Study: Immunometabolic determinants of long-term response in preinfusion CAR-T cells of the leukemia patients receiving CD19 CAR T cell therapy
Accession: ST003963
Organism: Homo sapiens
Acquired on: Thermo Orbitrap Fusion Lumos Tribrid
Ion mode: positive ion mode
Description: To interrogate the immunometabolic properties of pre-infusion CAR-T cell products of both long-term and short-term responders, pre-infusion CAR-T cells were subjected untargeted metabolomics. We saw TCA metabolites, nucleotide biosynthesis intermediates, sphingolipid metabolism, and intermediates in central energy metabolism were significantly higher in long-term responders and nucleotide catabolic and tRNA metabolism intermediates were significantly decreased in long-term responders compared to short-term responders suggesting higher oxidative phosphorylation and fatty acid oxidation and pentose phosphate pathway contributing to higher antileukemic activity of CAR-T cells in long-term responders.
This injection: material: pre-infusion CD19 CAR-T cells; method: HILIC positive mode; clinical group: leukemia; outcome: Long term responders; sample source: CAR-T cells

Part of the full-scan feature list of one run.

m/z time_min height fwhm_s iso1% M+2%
204.020 5.13 1.0e5 6 - -
278.105 5.13 1.0e5 9 - -
330.098 5.13 1.0e5 12 - -
186.160 5.13 9.9e4 4 - -
396.979 5.13 9.8e4 10 - -
71.060 5.14 6.1e5 3 - -
229.004 5.14 3.7e5 12 - -
187.063 5.14 1.7e5 4 - -
262.086 5.14 1.6e5 15 - -
223.083 5.14 1.5e5 14 - -
186.993 5.14 1.4e5 12 - -
166.086 5.14 1.0e5 26 - -
201.102 5.14 9.6e4 4 - -
245.186 5.14 9.5e4 8 - -
130.065 5.15 2.1e5 4 - -
121.076 5.15 1.5e5 4 - -
372.979 5.15 1.2e5 8 - -
100.112 5.15 1.0e5 10 - -
537.879 5.15 1.0e5 14 - -
143.118 5.16 3.1e5 12 - -
106.086 5.16 2.3e5 10 - -
100.087 5.16 1.8e5 20 - -
165.139 5.16 1.7e5 5 - -
338.145 5.16 1.1e5 13 - -
112.087 5.16 9.5e4 9 - -
174.957 5.16 1.0e5 16 - -
129.102 5.17 8.0e5 5 7 -
87.092 5.17 5.4e5 31 - -
137.065 5.17 3.5e5 4 - -
112.050 5.17 3.2e5 9 - -
241.204 5.17 1.4e5 4 - -
73.076 5.17 1.3e5 9 - -
214.984 5.17 9.3e4 10 - -
131.118 5.18 7.4e5 4 - -
182.165 5.18 2.8e5 4 - -
197.128 5.18 2.2e5 9 - -
435.180 5.18 1.5e5 27 - -
182.081 5.18 1.3e5 15 - -
432.180 5.18 1.0e5 13 - -
156.984 5.19 2.1e5 5 - -
137.046 5.20 5.4e5 7 - -
112.050 5.21 4.4e5 4 - -
131.118 5.23 6.7e5 18 - -
81.045 5.23 2.5e5 3 - -
74.098 5.24 3.0e5 6 - -
236.176 5.24 1.5e5 9 - -
111.092 5.25 2.1e5 2 - -
129.102 5.26 4.8e5 2 - -
74.099 5.27 1.5e5 9 - -
187.108 5.27 1.5e5 20 - -
104.107 5.28 2.1e5 5 - -
129.102 5.29 5.5e5 7 - -
170.129 5.31 2.9e5 6 8 -
337.052 5.31 1.1e5 10 - -
156.113 5.33 3.6e5 5 8 -
88.076 5.34 2.6e5 17 - -
111.092 5.34 1.7e5 12 - -
102.091 5.34 1.1e5 9 - -
95.060 5.35 2.5e5 9 - -
196.144 5.35 1.4e5 7 - -
112.050 5.35 3.8e5 7 - -
74.099 5.35 1.4e5 6 - -
96.044 5.36 2.6e5 6 - -
113.071 5.36 2.0e5 15 - -
97.076 5.37 4.7e5 10 - -
269.976 5.38 4.3e5 3 - -
347.954 5.38 3.8e5 3 18 -
98.071 5.38 2.6e5 2 - -
425.931 5.38 2.0e5 3 - -
197.989 5.38 1.8e5 3 - -
258.976 5.38 1.8e5 3 - -
257.955 5.38 1.6e5 3 - -
178.283 5.38 1.6e5 4 - -
73.076 5.38 1.2e5 6 - -
447.052 5.38 1.2e5 3 - -
199.009 5.38 1.2e5 3 - -
318.943 5.38 1.1e5 3 - -
152.057 5.38 9.7e4 7 - -
223.045 5.38 9.4e4 4 - -
526.314 5.39 1.4e5 6 24 -
114.102 5.39 1.1e5 5 - -
96.044 5.42 2.4e5 4 - -
117.113 5.42 2.0e5 2 - -
176.139 5.43 1.1e5 6 - -
503.908 5.44 1.3e5 10 - -
153.090 5.45 1.4e5 5 - -
269.088 5.46 4.2e5 8 14 -
95.060 5.46 2.4e5 5 - -
90.091 5.46 2.2e5 44 - -
83.060 5.49 5.4e5 4 - -
129.102 5.52 5.0e5 17 - -
101.071 5.53 8.7e5 2 - -
178.284 5.53 2.1e5 3 - -
111.055 5.53 1.8e5 11 - -
95.060 5.54 2.5e5 3 - -
89.034 5.54 2.1e5 6 - -
114.102 5.54 1.6e5 9 - -
104.103 5.54 1.3e5 3 - -
122.096 5.55 7.6e5 34 - -
83.060 5.55 6.2e5 5 - -
